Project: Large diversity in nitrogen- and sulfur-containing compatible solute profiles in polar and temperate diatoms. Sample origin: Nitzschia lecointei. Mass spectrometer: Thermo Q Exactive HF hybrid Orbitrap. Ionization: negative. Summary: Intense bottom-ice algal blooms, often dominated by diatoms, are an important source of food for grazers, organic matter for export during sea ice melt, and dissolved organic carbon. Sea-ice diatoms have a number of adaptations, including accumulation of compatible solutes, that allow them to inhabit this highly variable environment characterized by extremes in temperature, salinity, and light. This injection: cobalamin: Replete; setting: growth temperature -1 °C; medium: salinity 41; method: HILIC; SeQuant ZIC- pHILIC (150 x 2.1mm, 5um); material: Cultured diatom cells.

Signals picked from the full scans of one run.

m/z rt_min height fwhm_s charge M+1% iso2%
60.979 0.21 3.3e5 7 - - -
61.036 0.21 2.4e5 7 - - -
105.045 0.22 6.4e5 6 - - -
145.051 0.22 5.8e5 8 - - -
171.067 0.22 4.2e5 9 - - -
157.051 0.22 4.2e5 11 - - -
133.051 0.22 3.8e5 7 - - -
186.078 0.22 3.7e5 11 - - -
121.051 0.22 3.7e5 10 - - -
173.083 0.22 2.4e5 9 - - -
146.071 0.22 1.9e5 8 - - -
293.176 0.22 1.1e5 8 - - -
214.080 0.24 3.5e5 21 - - -
227.537 0.24 2.7e5 13 - - -
227.201 0.25 1.7e5 20 - - -
283.638 0.25 1.1e5 17 - - -
130.040 0.27 7.2e5 10 - - -
120.056 0.27 6.5e5 8 - - -
61.026 0.27 3.0e5 15 - - -
272.884 0.29 1.3e5 18 - - -
61.004 0.30 3.0e5 15 - - -
61.018 0.32 2.3e5 7 - - -
157.012 0.32 1.2e5 17 - - -
101.060 0.33 1.9e5 57 - - -
195.905 0.33 1.3e5 9 - - -
206.163 0.33 1.2e5 8 - - -
60.869 0.35 5.4e5 17 - - -
60.979 0.35 2.5e5 8 - - -
111.019 0.35 1.0e5 7 - - -
91.021 0.37 2.1e5 41 - - -
201.906 0.37 1.1e5 10 - - -
284.268 0.40 3.3e5 72 - - -
61.027 0.44 3.4e5 23 - - -
146.024 0.44 1.2e5 20 - - -
82.029 0.48 7.0e5 4 - - -
133.051 0.48 5.6e5 4 - - -
124.051 0.48 5.5e5 5 - - -
148.051 0.48 5.4e5 5 - - -
81.045 0.48 5.1e5 5 - - -
171.067 0.48 4.1e5 6 - - -
147.067 0.48 3.3e5 5 - - -
138.066 0.48 3.1e5 10 - - -
227.527 0.48 2.2e5 7 - - -
61.017 0.52 7.3e5 24 - - -
60.947 0.54 4.0e5 30 - - -
61.036 0.54 3.1e5 18 - - -
61.027 0.56 2.4e5 10 - - -
60.869 0.57 5.6e5 13 - - -
60.979 0.57 2.6e5 46 - - -
227.523 0.57 2.2e5 12 - - -
60.974 0.57 1.5e5 7 - - -
206.163 0.59 1.3e5 10 - - -
102.055 0.61 2.3e5 42 - - -
239.140 0.61 1.4e5 8 - - -
61.017 0.62 3.8e5 11 - - -
61.027 0.68 3.1e5 15 - - -
164.035 0.72 1.8e5 75 - - -
227.517 0.73 2.0e5 13 - - -
84.008 0.73 1.8e5 59 - - -
60.957 0.75 3.3e5 15 - - -
115.039 0.75 1.1e5 9 - - -
121.051 0.78 7.3e5 6 - - -
81.045 0.78 6.8e5 8 - - -
105.045 0.78 6.7e5 4 - - -
148.051 0.78 6.4e5 8 - - -
163.062 0.78 6.2e5 6 - - -
123.055 0.78 5.9e5 7 - - -
136.051 0.78 5.9e5 8 - - -
68.013 0.78 5.7e5 7 - - -
133.051 0.78 5.4e5 6 - - -
171.067 0.78 5.1e5 9 - - -
118.040 0.78 5.1e5 9 - - -
95.024 0.78 4.9e5 9 - - -
111.055 0.78 4.9e5 6 - - -
82.029 0.78 4.9e5 6 - - -
130.040 0.78 4.6e5 10 - - -
159.067 0.78 4.6e5 8 - - -
96.056 0.78 4.6e5 5 - - -
157.051 0.78 4.5e5 9 - - -
150.066 0.78 4.4e5 9 - - -
110.035 0.78 4.2e5 7 - - -
131.035 0.78 3.9e5 7 - - -
124.051 0.78 3.6e5 5 - - -
147.067 0.78 3.5e5 5 - - -
134.035 0.78 3.4e5 11 - - -
162.067 0.78 2.5e5 12 - - -
99.019 0.78 1.5e5 16 - - -
60.975 0.80 1.8e5 10 - - -
61.115 0.83 6.4e5 62 - - -
60.869 0.83 5.5e5 28 - - -
227.202 0.83 1.2e5 26 - - -
60.957 0.84 2.5e5 20 - - -
61.010 0.84 1.9e5 25 - - -
167.057 0.84 1.1e5 24 - - -
87.008 0.86 1.5e5 6 - - -
123.825 0.86 6.8e4 8 - - -
146.024 0.87 1.1e5 6 - - -
227.510 0.92 1.8e5 20 - - -
100.985 0.92 1.6e5 7 - - -
277.145 0.92 1.1e5 18 - - -
